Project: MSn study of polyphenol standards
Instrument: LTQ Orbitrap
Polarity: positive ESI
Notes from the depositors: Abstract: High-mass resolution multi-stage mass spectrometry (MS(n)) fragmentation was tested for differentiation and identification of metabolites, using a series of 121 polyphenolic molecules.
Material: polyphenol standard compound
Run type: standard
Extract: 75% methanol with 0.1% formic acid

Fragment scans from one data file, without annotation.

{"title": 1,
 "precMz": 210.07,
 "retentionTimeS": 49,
 "mz_array": [108.0191, 153.0680, 154.0758, 164.0602, 165.0679, 181.0627, 182.0705, 192.0547],
 "intensity_array": [1.000, 0.244, 0.385, 0.044, 0.051, 0.575, 0.176, 0.058]}

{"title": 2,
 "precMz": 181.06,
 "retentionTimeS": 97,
 "mz_array": [50.0078, 52.0571, 60.8940, 118.1064, 133.0405, 153.0680, 154.0759, 155.0470, 167.0298, 181.0633],
 "intensity_array": [0.055, 0.062, 0.070, 0.059, 0.058, 1.000, 0.613, 0.087, 0.058, 0.114]}

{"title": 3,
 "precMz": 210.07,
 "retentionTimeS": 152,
 "mz_array": [108.0192, 153.0681, 154.0759, 165.0679, 181.0628, 182.0706, 192.0549],
 "intensity_array": [1.000, 0.237, 0.378, 0.046, 0.559, 0.179, 0.054]}

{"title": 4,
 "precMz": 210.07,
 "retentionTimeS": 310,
 "mz_array": [108.0191, 153.0680, 154.0758, 164.0600, 165.0679, 181.0627, 182.0705, 192.0548],
 "intensity_array": [1.000, 0.241, 0.381, 0.044, 0.051, 0.575, 0.171, 0.059]}

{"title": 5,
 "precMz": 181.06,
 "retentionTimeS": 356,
 "mz_array": [57.9396, 60.9681, 61.0579, 70.0779, 80.9609, 103.1298, 103.1409, 144.8764, 151.0864, 153.0680, 154.0758, 155.0476, 166.1493, 178.0365, 181.0628],
 "intensity_array": [0.046, 0.064, 0.053, 0.060, 0.052, 0.052, 0.061, 0.054, 0.076, 1.000, 0.571, 0.088, 0.053, 0.062, 0.090]}

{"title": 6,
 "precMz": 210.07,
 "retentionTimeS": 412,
 "mz_array": [108.0192, 153.0681, 154.0759, 164.0601, 165.0680, 181.0627, 182.0705, 192.0549],
 "intensity_array": [1.000, 0.243, 0.399, 0.044, 0.053, 0.576, 0.191, 0.056]}

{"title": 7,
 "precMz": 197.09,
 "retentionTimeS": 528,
 "mz_array": [52.0243, 55.9152, 76.0177, 83.9470, 88.8834, 100.9040, 108.8591, 114.1443, 117.0787, 120.1392, 130.1557, 141.0681, 154.0750, 156.9881, 164.0850, 165.0682, 167.0836, 169.0991, 179.0836, 182.0705, 191.8800, 197.0937],
 "intensity_array": [0.063, 0.062, 0.062, 0.061, 0.067, 0.062, 0.066, 0.063, 0.076, 0.063, 0.064, 0.075, 0.142, 0.062, 0.065, 0.365, 0.193, 0.919, 0.295, 1.000, 0.066, 0.101]}

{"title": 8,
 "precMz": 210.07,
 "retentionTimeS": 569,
 "mz_array": [108.0191, 153.0680, 154.0758, 164.0601, 165.0679, 181.0627, 182.0705, 192.0548],
 "intensity_array": [1.000, 0.241, 0.380, 0.042, 0.051, 0.580, 0.174, 0.059]}

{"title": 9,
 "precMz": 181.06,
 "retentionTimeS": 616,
 "mz_array": [55.0100, 57.9313, 70.0465, 96.9793, 131.1706, 134.9202, 153.0681, 154.0759, 155.0481, 156.1665, 165.0618, 181.0629],
 "intensity_array": [0.056, 0.052, 0.061, 0.075, 0.054, 0.066, 1.000, 0.593, 0.075, 0.057, 0.061, 0.091]}

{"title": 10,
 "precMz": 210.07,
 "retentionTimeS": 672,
 "mz_array": [108.0191, 153.0680, 154.0758, 164.0601, 165.0677, 181.0627, 182.0705, 192.0548],
 "intensity_array": [1.000, 0.233, 0.385, 0.040, 0.052, 0.567, 0.182, 0.052]}

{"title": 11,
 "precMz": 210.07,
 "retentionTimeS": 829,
 "mz_array": [108.0191, 153.0680, 154.0758, 164.0600, 165.0679, 181.0627, 182.0705, 192.0547],
 "intensity_array": [1.000, 0.243, 0.385, 0.040, 0.051, 0.571, 0.180, 0.059]}

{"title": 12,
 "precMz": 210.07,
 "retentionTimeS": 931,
 "mz_array": [108.0191, 153.0680, 154.0758, 164.0601, 165.0679, 181.0627, 182.0705, 192.0547],
 "intensity_array": [1.000, 0.240, 0.382, 0.044, 0.050, 0.567, 0.188, 0.056]}
